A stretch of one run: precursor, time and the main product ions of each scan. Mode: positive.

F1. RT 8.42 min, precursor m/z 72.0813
```
#1 72.081;100
#2 55.055;44
#3 57.058;17
#4 53.039;1
#5 56.050;1
```

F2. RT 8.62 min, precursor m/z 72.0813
```
#1 72.081;100
#2 55.055;42
#3 57.058;15
#4 53.039;1
#5 56.050;1
```

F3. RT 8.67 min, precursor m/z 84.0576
```
#1 84.056;100
#2 56.050;14
#3 67.030;2
#4 54.077;1
#5 51.028;1
```

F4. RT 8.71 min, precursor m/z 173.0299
```
#1 122.019;100
#2 150.014;87
#3 99.004;50
#4 132.004;19
#5 80.993;11
#6 60.987;10
#7 97.008;10
#8 78.998;8
#9 173.030;7
#10 145.035;6
#11 104.009;6
#12 90.904;3
```

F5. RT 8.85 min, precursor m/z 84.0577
```
#1 84.056;100
#2 56.050;18
#3 67.030;1
#4 71.002;1
```

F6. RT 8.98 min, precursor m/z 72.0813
```
#1 72.081;100
#2 55.055;46
#3 57.058;17
#4 53.039;1
```

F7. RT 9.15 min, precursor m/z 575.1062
```
#1 98.976;100
#2 116.986;47
#3 300.094;37
#4 56.965;35
#5 332.962;28
#6 318.104;24
#7 134.996;11
#8 158.996;11
#9 67.055;7
#10 217.134;7
#11 140.002;5
#12 217.141;5
#13 355.978;5
#14 341.120;5
#15 81.070;4
#16 95.086;4
#17 177.007;4
#18 128.986;4
#19 79.055;4
#20 242.088;4
#21 253.005;4
#22 260.099;3
#23 109.101;3
#24 292.071;3
#25 119.085;3
#26 314.951;3
#27 62.093;3
#28 295.260;3
#29 134.032;3
#30 178.912;3
#31 319.089;3
#32 356.270;3
#33 84.960;3
#34 359.347;3
#35 436.153;2
#36 155.995;2
```

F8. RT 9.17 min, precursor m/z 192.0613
```
#1 128.019;100
#2 100.025;39
#3 105.004;31
#4 86.993;28
#5 68.983;19
#6 151.035;17
#7 146.030;16
#8 82.014;14
#9 110.009;12
#10 118.035;11
#11 68.953;8
#12 169.035;6
#13 123.040;5
#14 123.964;4
#15 123.014;3
#16 68.943;3
```

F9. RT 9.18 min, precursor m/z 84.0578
```
#1 84.056;100
#2 56.050;16
#3 67.030;2
#4 68.942;1
```

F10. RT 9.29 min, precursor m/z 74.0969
```
#1 74.097;100
#2 56.050;12
#3 57.034;4
#4 57.070;2
#5 50.951;1
#6 71.890;1
```

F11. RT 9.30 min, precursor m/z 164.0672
```
#1 100.025;100
#2 118.035;40
#3 123.040;15
#4 82.014;15
#5 141.051;9
#6 136.045;4
#7 105.037;3
#8 140.030;3
```

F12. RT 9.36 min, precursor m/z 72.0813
```
#1 72.081;100
#2 55.055;41
#3 57.058;15
#4 53.039;1
#5 56.050;1
```

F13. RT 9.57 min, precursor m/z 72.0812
```
#1 72.081;100
#2 55.055;42
#3 57.058;16
#4 56.050;1
#5 53.039;1
```

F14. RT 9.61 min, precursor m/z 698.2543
```
#1 490.197;100
#2 522.223;85
#3 462.202;74
#4 523.231;51
#5 491.205;38
#6 463.210;35
#7 434.207;34
#8 225.102;33
#9 327.133;33
#10 377.173;30
#11 213.102;27
#12 253.097;26
#13 494.228;22
#14 227.081;22
#15 472.186;21
#16 120.081;21
#17 211.086;19
#18 239.118;19
#19 306.159;19
#20 188.107;18
#21 199.087;18
#22 290.128;18
#23 267.112;17
#24 334.154;15
#25 302.128;14
#26 288.113;14
#27 318.123;14
#28 316.144;13
#29 241.097;13
#30 237.102;12
#31 304.144;12
#32 197.107;12
#33 348.171;11
#34 148.075;11
#35 239.081;11
#36 212.094;11
```

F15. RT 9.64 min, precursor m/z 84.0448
```
#1 84.045;100
#2 56.050;21
#3 67.030;2
#4 53.893;1
```

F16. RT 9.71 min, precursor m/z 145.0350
```
#1 122.019;100
#2 121.966;27
#3 97.008;25
#4 62.930;24
#5 78.998;18
#6 60.987;14
#7 145.035;10
#8 99.004;4
#9 93.037;4
#10 104.009;3
#11 75.027;3
#12 120.024;2
#13 103.956;2
```

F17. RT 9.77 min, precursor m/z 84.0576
```
#1 84.056;100
#2 56.050;21
```

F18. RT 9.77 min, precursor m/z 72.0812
```
#1 72.081;100
#2 55.055;40
#3 57.058;14
#4 53.039;1
#5 56.050;1
```

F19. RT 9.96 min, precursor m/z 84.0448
```
#1 84.045;100
#2 56.050;16
#3 67.030;2
#4 73.916;1
#5 59.975;1
```

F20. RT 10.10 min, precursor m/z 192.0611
```
#1 128.019;100
#2 100.025;41
#3 86.993;30
#4 105.004;28
#5 68.983;21
#6 151.035;21
#7 146.030;18
#8 82.014;13
#9 118.035;11
#10 110.009;11
#11 68.953;10
#12 68.943;6
#13 169.034;4
#14 123.040;4
#15 123.964;4
#16 123.014;2
#17 118.984;2
```

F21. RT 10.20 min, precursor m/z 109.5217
```
#1 87.005;100
#2 77.999;54
#3 72.938;16
#4 90.948;8
#5 74.998;5
#6 89.009;3
#7 96.010;3
#8 68.994;2
#9 71.941;2
```

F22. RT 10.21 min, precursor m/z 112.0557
```
#1 89.002;100
#2 89.040;44
#3 80.035;35
#4 100.025;27
#5 70.066;24
#6 98.008;23
#7 59.931;6
#8 112.056;4
#9 99.041;4
#10 112.059;4
#11 84.056;3
#12 58.962;3
#13 70.942;3
#14 70.041;3
#15 79.997;3
#16 74.978;3
#17 69.045;2
#18 73.916;2
```

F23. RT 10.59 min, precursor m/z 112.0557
```
#1 89.002;100
#2 80.035;32
#3 100.025;30
#4 89.040;25
#5 98.008;21
#6 70.066;17
#7 79.997;7
#8 112.056;5
#9 59.931;5
#10 84.081;4
#11 58.961;3
#12 91.006;3
#13 70.942;3
#14 100.957;3
#15 92.910;2
```

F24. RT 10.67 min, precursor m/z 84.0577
```
#1 84.056;100
#2 56.050;28
#3 51.034;1
#4 53.070;1
#5 71.002;1
```

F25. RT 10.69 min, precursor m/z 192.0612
```
#1 128.019;100
#2 100.025;45
#3 105.004;34
#4 86.993;34
#5 68.983;21
#6 151.035;21
#7 82.014;16
#8 146.030;15
#9 118.035;10
#10 110.009;10
#11 68.953;9
#12 68.943;9
#13 123.040;4
#14 123.014;4
#15 123.964;3
#16 169.046;2
```

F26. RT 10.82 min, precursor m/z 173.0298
```
#1 122.019;100
#2 150.014;84
#3 99.004;45
#4 132.004;18
#5 173.030;12
#6 97.008;10
#7 80.993;10
#8 145.035;8
#9 78.998;8
#10 60.987;8
#11 104.009;7
#12 90.904;6
#13 149.940;3
```

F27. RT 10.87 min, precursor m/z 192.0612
```
#1 128.019;100
#2 100.025;41
#3 105.004;34
#4 86.993;32
#5 151.035;23
#6 68.983;20
#7 146.030;17
#8 82.014;13
#9 110.009;10
#10 118.035;10
#11 68.953;8
#12 68.943;6
#13 123.014;4
#14 123.041;4
#15 119.049;4
#16 169.034;3
#17 123.964;3
#18 140.030;3
#19 118.984;2
```

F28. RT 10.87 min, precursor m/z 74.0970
```
#1 74.097;100
#2 56.050;16
#3 57.034;4
#4 57.071;2
```

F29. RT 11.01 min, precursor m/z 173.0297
```
#1 122.019;100
#2 150.014;79
#3 99.004;50
#4 132.004;19
#5 173.030;14
#6 97.008;11
#7 145.035;10
#8 80.993;10
#9 60.987;9
#10 78.998;8
#11 104.009;6
#12 90.904;5
#13 149.940;3
```

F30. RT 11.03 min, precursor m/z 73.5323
```
#1 56.050;100
#2 57.034;25
#3 60.439;22
#4 64.083;20
#5 62.982;19
#6 56.886;19
#7 58.613;19
#8 51.270;19
#9 56.971;17
```

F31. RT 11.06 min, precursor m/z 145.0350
```
#1 122.019;100
#2 121.966;56
#3 62.930;55
#4 97.008;31
#5 78.998;17
#6 145.035;15
#7 60.987;11
#8 93.037;4
#9 75.027;4
#10 120.024;4
#11 99.004;4
#12 104.009;3
#13 140.030;3
#14 103.956;3
```

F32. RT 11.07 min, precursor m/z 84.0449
```
#1 84.045;100
#2 56.050;20
#3 67.030;1
```

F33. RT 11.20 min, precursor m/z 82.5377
```
#1 55.055;100
#2 56.050;69
#3 67.077;38
```

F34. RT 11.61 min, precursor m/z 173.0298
```
#1 122.019;100
#2 150.014;86
#3 99.004;49
#4 132.004;19
#5 173.030;16
#6 97.008;14
#7 145.035;12
#8 78.998;9
#9 80.993;8
#10 60.987;7
#11 90.904;4
#12 104.009;4
```

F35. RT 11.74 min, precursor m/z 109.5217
```
#1 87.005;100
#2 77.999;49
#3 72.938;15
#4 90.948;7
#5 74.998;7
#6 89.009;4
#7 71.941;3
#8 65.993;3
#9 96.010;2
#10 98.014;2
```

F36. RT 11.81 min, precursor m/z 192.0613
```
#1 128.019;100
#2 100.025;42
#3 105.004;33
#4 86.993;33
#5 151.035;21
#6 68.983;19
#7 146.030;14
#8 82.014;14
#9 118.035;11
#10 110.009;11
#11 68.953;6
#12 123.041;5
#13 68.943;5
#14 123.014;5
#15 123.964;4
#16 169.034;3
#17 169.046;2
```

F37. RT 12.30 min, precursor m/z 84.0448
```
#1 84.045;100
#2 56.050;21
#3 57.034;1
#4 74.061;1
```

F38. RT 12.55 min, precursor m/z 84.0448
```
#1 84.045;100
#2 56.050;16
#3 57.034;1
#4 56.027;1
```

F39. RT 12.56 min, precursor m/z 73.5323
```
#1 56.050;100
#2 65.977;27
#3 53.143;25
#4 57.027;25
#5 69.843;25
#6 67.677;24
#7 53.934;23
#8 52.978;23
#9 71.591;23
```

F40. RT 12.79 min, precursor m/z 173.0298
```
#1 122.019;100
#2 150.014;79
#3 99.004;48
#4 132.004;21
#5 173.030;16
#6 145.035;12
#7 97.008;11
#8 78.998;10
#9 80.993;10
#10 60.987;10
#11 90.904;9
#12 104.009;7
#13 149.940;4
#14 120.024;3
```

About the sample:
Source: Arabidopsis thaliana
Acquired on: Q Exactive
Sample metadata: treatment: wounding; setting: ambient light; time: 0 h after wounding; extract: methanol-water (1:1); material: leaves; method: C18 reverse phase, positive ESI, Q Exactive; genotype: sulfotransferase 2a mutant
Study: Athaliana WT mutant 0-6h positive mode
MassIVE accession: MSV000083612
